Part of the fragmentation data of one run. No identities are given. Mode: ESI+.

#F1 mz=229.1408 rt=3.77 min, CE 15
               m/z relative abundance
          130.9090                385
          132.9054                634
          136.1023                897
          148.0849                513
          148.9111                513
          150.9125                590
          159.1022                744
          165.0695               1000
          174.1285               1000
          176.0606                897
          184.0444                359
          189.0665                641
          213.1107                385
          229.1391                385

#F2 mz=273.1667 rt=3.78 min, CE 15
               m/z relative abundance
           66.0629                304
          128.9768                333
          130.0485                333
          130.8949                408
          131.9542                417
          132.9029                728
          144.8687                958
          148.9084                500
          149.9765                417
          150.9134                854
          154.1228                312
          155.8612                625
          156.8903                396
          157.0819                979
          161.1071                812
          162.0261                500
          191.9460                333
          193.9085                500
          196.0608               1000
          213.1582                375
          213.8703                292
          220.9931                354
          223.8327                436
          224.9006                333
          234.1139                438
          234.9402                479
          261.1464                833
          273.1629                875

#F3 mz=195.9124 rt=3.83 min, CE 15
               m/z relative abundance
           72.9854                198
          113.9630               1000
          137.9205                177
          143.1745                190
          171.0913                557
          178.8834                240
          179.0152                177
          183.8284                949
          187.9786                190

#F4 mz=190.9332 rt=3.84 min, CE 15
               m/z relative abundance
          107.0485                663
          149.1337                867
          149.9836                567
          150.9111                767
          151.0263               1000
          151.0487                800
          152.0621                533
          178.0788                633

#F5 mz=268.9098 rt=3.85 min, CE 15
               m/z relative abundance
           88.0206                410
          121.9010                582
          149.9027                721
          149.9075                200
          152.9017                436
          156.0975               1000
          158.0950                769
          165.0694                744
          166.1181                359
          167.8728                513
          184.8646                436
          199.0922                667
          203.0022                487
          211.1513                615
          229.9586                923
          260.7173                461

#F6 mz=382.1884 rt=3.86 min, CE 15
               m/z relative abundance
           91.0507                566
          146.9062                684
          149.1107                500
          160.9914                553
          188.0943                816
          191.8337                553
          191.8458                395
          197.9124                710
          203.0198                895
          210.8788                395
          214.1950                553
          214.8640                522
          240.1111                421
          263.8640               1000
          271.8194                579
          273.0609                500
          273.3132                579
          275.8455                895
          278.8443                658
          295.1974                737
          300.8061                790
          314.0774                421
          324.7794                474
          325.0482                500
          326.7854                368
          334.7261                553

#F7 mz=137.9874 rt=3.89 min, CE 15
               m/z relative abundance
           59.3981                462
           80.4783               1000
          100.9556                489
          109.0739                435
          135.5158                571

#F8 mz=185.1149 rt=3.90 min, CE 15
               m/z relative abundance
          101.9588               1000
          171.2557                737
          183.0689                895

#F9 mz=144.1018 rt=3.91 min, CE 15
               m/z relative abundance
          117.8076                469
          127.0553                459
          144.1006               1000

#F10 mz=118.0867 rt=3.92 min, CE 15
               m/z relative abundance
           80.7785                562
          115.0535                594
          118.0870               1000

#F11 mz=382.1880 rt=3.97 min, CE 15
               m/z relative abundance
          108.9685                477
          118.9773                364
          119.0892                864
          127.9932                520
          136.9285                455
          171.0130                955
          185.0972                362
          189.0728                750
          207.0380                591
          235.8324                614
          238.0511                318
          251.8477                341
          257.1416                773
          266.1097                432
          270.8432                341
          283.7539                341
          286.8535                407
          303.1465                636
          307.8473                364
          326.8543                500
          336.7982                659
          363.1805                318
          376.1019               1000

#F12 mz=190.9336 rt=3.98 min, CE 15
               m/z relative abundance
          110.9731               1000
          122.0602                503
          131.0836                503
          134.0721                916

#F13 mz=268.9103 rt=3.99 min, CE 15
               m/z relative abundance
           89.0244                711
          107.0892                404
          141.9270               1000
          149.9067                442
          150.9154                365
          156.8892                327
          170.8940                750
          173.8725                269
          178.8949                615
          181.0918                385
          184.8807                308
          186.9165                365
          192.8692                385
          202.0075                404
          208.8832                461
          220.8835                327
          260.7401                423

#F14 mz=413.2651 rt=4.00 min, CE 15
               m/z relative abundance
           96.0808                712
          105.9783                237
          118.9218                322
          125.0049                271
          132.9846                542
          178.9202                305
          230.7924                339
          232.0251                271
          233.8565                424
          234.0152                237
          238.9287                644
          247.8351                288
          249.0994                458
          262.1183                285
          267.8445               1000
          268.8341                491
          285.8176                407
          301.1376                390
          302.8615                339
          305.7567                661
          310.1042                475
          335.1647                661
          338.7652                271
          353.0499                424
          358.0171                542
          373.1124                288
          375.7807                475
          384.1549                593
          393.6596                813

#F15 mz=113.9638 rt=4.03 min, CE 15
               m/z relative abundance
          110.9351               1000

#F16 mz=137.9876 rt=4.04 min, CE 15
               m/z relative abundance
           97.9621               1000
          104.2762                788
          124.0084                455

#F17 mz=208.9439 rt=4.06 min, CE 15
               m/z relative abundance
           67.0542                564
           88.0744                727
           91.0539                788
           93.0336                909
          120.9543                788
          132.9054               1000
          138.9593                788
          140.9581                667
          143.1252                424
          149.9076                424
          150.9154                485
          156.9703                505
          166.0293                597
          169.9097                755
          182.0823                667
          194.1658                545

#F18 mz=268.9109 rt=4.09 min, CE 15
               m/z relative abundance
           63.9091                209
          140.9549                746
          146.9266                254
          148.0747                284
          158.9745                254
          160.8798                507
          178.9523                269
          184.0632                343
          187.8812                567
          190.1110                269
          192.8722                283
          195.0962                224
          210.8943                388
          224.0912                358
          226.1361               1000
          231.0269                299
          237.9979                851
          242.1511                224
          264.8734                433

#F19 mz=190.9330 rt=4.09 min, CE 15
               m/z relative abundance
           51.9294                500
          107.0507                684
          110.0197                816
          135.0431                523
          152.0155               1000
          152.0235                395
          156.0434                605
          169.0534                500

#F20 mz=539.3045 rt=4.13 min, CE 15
               m/z relative abundance
          141.0718                442
          200.8631                535
          218.1237                558
          218.8403                372
          223.7930                442
          258.7889                954
          304.7838                395
          324.9172                326
          326.9095                907
          341.3014                628
          350.0319                907
          363.8041                860
          379.2586                465
          393.1527                535
          397.2973                349
          398.7832                721
          412.2684                907
          420.4785                628
          441.7597                604
          450.7519                442
          452.7420                349
          463.7126               1000
          473.1787                349

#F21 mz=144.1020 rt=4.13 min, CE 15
               m/z relative abundance
          102.0557                553
          117.0718                383
          122.0621                873
          127.0553                596
          144.1020               1000

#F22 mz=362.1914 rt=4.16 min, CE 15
               m/z relative abundance
          132.9028                353
          139.1077               1000
          163.8981                279
          171.8175                294
          175.9021                279
          213.0487                368
          220.2635                382
          234.0476                221
          243.9204                206
          244.8725                279
          251.1669                279
          256.8595                279
          261.8253                221
          276.0639                309
          280.2995                441
          303.0207                221
          307.8038                338
          308.2404                427
          311.8365                427
          316.7825                353
          325.1095                294
          326.6724                309
          346.1643                397
          362.1867                515

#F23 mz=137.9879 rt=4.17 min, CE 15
               m/z relative abundance
          100.9574               1000

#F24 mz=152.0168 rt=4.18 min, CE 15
               m/z relative abundance
          110.0334                882
          113.9595                588
          115.8548                756
          129.0562               1000

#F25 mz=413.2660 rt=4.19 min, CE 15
               m/z relative abundance
          162.9378                286
          174.8768                462
          195.8275                322
          217.8665                355
          247.8427                501
          248.8295                322
          249.8331               1000
          265.8482                626
          267.8405                465
          267.8496                322
          287.8432                340
          293.2069                501
          298.8079                269
          299.1848                269
          300.8149                286
          311.8047                519
          311.8422                483
          318.7997                716
          330.1401                250
          330.8008                340
          339.8326                680
          346.2054                429
          351.8369                269
          353.2398                501
          373.1081                465
          375.2005                537
          393.9480                250
          396.1960                662

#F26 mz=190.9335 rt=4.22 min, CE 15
               m/z relative abundance
           87.8976                805
          107.0504               1000
          132.9014                415
          163.1805                456

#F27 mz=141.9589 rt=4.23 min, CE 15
               m/z relative abundance
           84.0801                543
           92.5751               1000
           92.6487                582

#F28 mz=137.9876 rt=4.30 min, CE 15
               m/z relative abundance
           84.2244               1000
          125.0583                909

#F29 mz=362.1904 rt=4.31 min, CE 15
               m/z relative abundance
          152.0585                337
          165.0928                267
          192.9571                239
          208.9496                507
          226.9478                366
          228.8258                211
          233.8362                197
          236.8256                239
          247.8316                324
          251.9690                211
          272.1098                239
          303.8610                239
          308.7927                324
          313.0009                225
          315.8232                324
          323.2229                239
          360.0139               1000

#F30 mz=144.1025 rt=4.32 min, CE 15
               m/z relative abundance
           79.0552                265
          107.1844                328
          132.0675                105
          144.1044               1000

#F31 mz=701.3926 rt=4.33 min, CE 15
               m/z relative abundance
          123.1146                276
          125.0016                655
          133.0994                499
          156.1155                379
          184.0725                759
          238.9236                328
          239.1013                604
          239.2424                586
          250.1514                500
          264.8886                259
          264.9274                328
          297.1402                293
          367.2044                672
          436.4607                328
          441.3542                448
          457.1957                379
          465.7263                931
          515.3737                276
          516.6547                276
          526.7203                379
          530.7145                293
          536.3040                552
          545.3831                259
          558.3734                586
          558.8018                672
          560.3574                259
          579.0329                293
          594.9752                776
          597.0746                414
          602.4070                483
          623.5021               1000
          670.1003                328
          676.3895                500
          682.2318                293
          686.4360                448
          687.3748                328

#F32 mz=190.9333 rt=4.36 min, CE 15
               m/z relative abundance
           79.9546                225
           93.0340                423
          107.0506                225
          134.8936                211
          135.0440               1000
          135.9085                225
          150.9207                535
          170.1008                296
          171.2227                211

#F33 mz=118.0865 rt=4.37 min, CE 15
               m/z relative abundance
           60.0632               1000
           91.6325                895

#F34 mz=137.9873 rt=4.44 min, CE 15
               m/z relative abundance
           82.0197                737
           91.9305                790
           96.9602               1000
          100.9611                895

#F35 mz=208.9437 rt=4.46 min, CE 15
               m/z relative abundance
           77.0913                250
           84.9593                250
           96.9363                250
           97.9681                250
          110.0839                317
          121.9497                367
          132.9027                267
          146.9758                483
          148.9486                317
          149.9070               1000
          150.9127                550
          151.9125                350
          167.9131                228
          167.9189                527
          168.9258                250
          177.0947                367
          192.0987                350

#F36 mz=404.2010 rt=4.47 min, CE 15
               m/z relative abundance
          136.9293                283
          157.0885                717
          197.9839               1000
          198.9938                358
          204.8378                340
          215.8412                812
          217.8626                283
          230.9347                547
          232.8280                340
          243.7872                302
          247.0655                283
          255.1682                830
          269.8453                698
          282.8309                264
          306.8082                283
          307.2453                679
          321.7559                377
          345.0820                566
          348.8572                434

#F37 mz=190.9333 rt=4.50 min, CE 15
               m/z relative abundance
           88.9554                340
          105.0699                340
          107.0472                298
          132.0477                638
          134.8955                319
          135.0379                381
          151.0060                340
          178.0703                426
          186.1345               1000

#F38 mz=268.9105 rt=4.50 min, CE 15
               m/z relative abundance
          122.9893                511
          130.0673                468
          130.9121                489
          132.9052                724
          142.1186                362
          148.8977                447
          148.9084                681
          149.9069                362
          156.8917                447
          164.0862                575
          166.9344                553
          171.1059                404
          182.0087                507
          184.8680                596
          192.9130               1000
          195.9173                319
          210.8805                340
          211.8758                298
          216.8224                404
          226.1476                447
          251.1461                702

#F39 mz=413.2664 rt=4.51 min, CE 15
               m/z relative abundance
          107.0167                714
          112.0930               1000
          120.0786                404
          141.0695                571
          171.8576                306
          185.0196                531
          208.9473                490
          215.2452                571
          248.8288                306
          249.8311                306
          249.8386                367
          251.8431                653
          267.8493                469
          281.8009                449
          293.8251                408
          298.1192                490
          311.8531                469
          320.0763                306
          353.7605                347
          355.7686                388
          386.0280                816
          396.9496                326
          413.2658                714

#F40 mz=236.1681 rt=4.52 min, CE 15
               m/z relative abundance
           72.9387                121
          116.9097                152
          118.0523                311
          122.0389                138
          123.9946                 97
          129.0678                214
          132.9030               1000
          132.9077                170
          133.0289                193
          133.9119                788
          134.8930                111
          134.9017                159
          137.9268                 97
          149.9065                788
          150.9134                802
          151.9029                131
          152.8087                124
          152.9238                173
          156.8985                104
          167.9176                256
          168.9280                103
          168.9510                270
          193.1721                145
          193.8961                214
          193.9293                159
          195.9098                304
          197.0613                117
          201.0767                207
          204.1385                214
          204.8295                147
          204.8370                 85
          205.0518                117
          222.1299                111
          222.8462                214

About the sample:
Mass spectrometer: Waters SYNAPT G2-S
